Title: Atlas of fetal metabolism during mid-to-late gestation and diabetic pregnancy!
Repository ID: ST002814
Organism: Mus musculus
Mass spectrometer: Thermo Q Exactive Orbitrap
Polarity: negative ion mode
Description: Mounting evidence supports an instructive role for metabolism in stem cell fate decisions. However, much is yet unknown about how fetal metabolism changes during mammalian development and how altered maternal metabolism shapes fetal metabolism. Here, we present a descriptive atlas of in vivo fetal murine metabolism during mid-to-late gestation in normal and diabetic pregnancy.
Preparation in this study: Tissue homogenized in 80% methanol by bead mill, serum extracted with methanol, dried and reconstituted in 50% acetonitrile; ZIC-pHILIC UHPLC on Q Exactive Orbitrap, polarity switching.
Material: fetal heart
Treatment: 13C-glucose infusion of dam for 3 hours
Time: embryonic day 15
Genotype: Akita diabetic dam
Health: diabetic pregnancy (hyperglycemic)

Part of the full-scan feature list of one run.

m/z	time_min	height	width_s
106.9793	9.72	2.1e4	13
95.0236	9.72	1.8e4	23
516.9712	9.78	1.0e5	20
565.9582	9.78	6.4e4	20
506.0174	9.78	5.4e4	13
195.9601	9.78	4.9e4	20
573.9474	9.78	4.5e4	13
583.9638	9.78	4.3e4	23
576.9503	9.78	4.2e4	23
745.9016	9.78	4.2e4	23
663.8926	9.78	4.1e4	23
176.0187	9.78	4.0e4	20
570.9616	9.78	3.9e4	13
535.9484	9.78	3.4e4	19
369.9559	9.78	3.2e4	19
182.9747	9.78	3.0e4	89
549.9371	9.78	2.9e4	37
717.0745	9.78	2.9e4	23
565.9151	9.78	2.8e4	33
217.9730	9.78	2.7e4	23
178.9021	9.78	2.6e4	70
315.9500	9.78	2.6e4	16
195.9983	9.78	2.5e4	13
549.9521	9.78	2.4e4	40
561.9441	9.78	2.4e4	23
312.4631	9.78	2.3e4	23
761.8696	9.78	1.9e4	13
536.0671	9.83	1.5e5	19
313.0340	9.83	1.3e5	86
425.0795	9.83	1.0e5	19
372.0344	9.83	8.1e4	13
317.0980	9.83	5.2e4	16
196.0200	9.83	3.4e4	16
182.8987	9.83	3.1e4	16
415.0746	9.83	2.7e4	16
460.0258	9.83	2.6e4	16
236.1729	9.83	1.5e4	355
456.0205	9.89	1.6e5	16
742.0663	9.89	1.2e5	20
381.9838	9.89	9.6e4	16
766.0161	9.89	9.2e4	20
467.0428	9.89	7.7e4	20
198.9870	9.89	4.5e4	26
330.0223	9.89	4.1e4	33
787.9976	9.89	3.9e4	16
309.5057	9.89	2.5e4	16
273.0124	9.89	2.5e4	13
182.9499	9.89	2.4e4	109
840.0436	9.89	2.1e4	13
885.9732	9.89	1.9e4	13
388.9644	9.89	1.4e4	16
519.0504	9.94	2.2e5	13
378.9802	9.94	1.5e5	23
416.9649	9.94	1.2e5	20
454.9750	9.94	1.1e5	16
363.0186	9.94	9.7e4	20
393.0066	9.94	7.8e4	20
476.9571	9.94	6.2e4	23
360.0084	9.94	5.6e4	20
500.0811	9.94	4.2e4	13
525.0703	9.94	4.0e4	13
470.1085	9.94	3.1e4	20
522.0598	9.94	2.8e4	13
496.9311	9.94	2.4e4	13
138.9787	9.94	1.6e4	20
155.0084	9.94	1.5e4	13
260.1244	9.94	1.5e4	13
220.9698	9.94	1.2e4	13
160.9607	9.99	7.8e4	23
349.0532	9.99	7.6e4	27
445.0139	9.99	7.0e4	16
339.0354	9.99	6.1e4	30
336.9988	9.99	5.7e4	20
281.0036	9.99	5.5e4	23
563.1110	9.99	5.2e4	17
220.9822	9.99	4.0e4	20
274.1402	9.99	3.3e4	17
501.0874	9.99	2.8e4	16
400.9621	9.99	2.6e4	17
498.9393	9.99	2.6e4	16
236.9475	9.99	2.5e4	13
212.9535	9.99	2.4e4	17
342.9280	9.99	1.8e4	20
335.1004	9.99	1.1e4	20
187.9945	10.05	9.4e4	30
285.0722	10.05	8.7e4	17
282.9618	10.05	8.6e4	23
262.9623	10.05	7.5e4	27
489.0748	10.05	5.3e4	13
201.1347	10.05	4.2e4	27
154.9736	10.05	2.8e4	14
235.0450	10.05	2.4e4	24
461.0263	10.05	2.3e4	13
151.0365	10.05	2.2e4	13
370.9776	10.05	2.2e4	13
225.0143	10.05	2.1e4	50
326.9800	10.05	2.0e4	14
377.0119	10.05	1.7e4	13
136.0138	10.05	1.6e4	17
215.0551	10.05	1.2e4	44
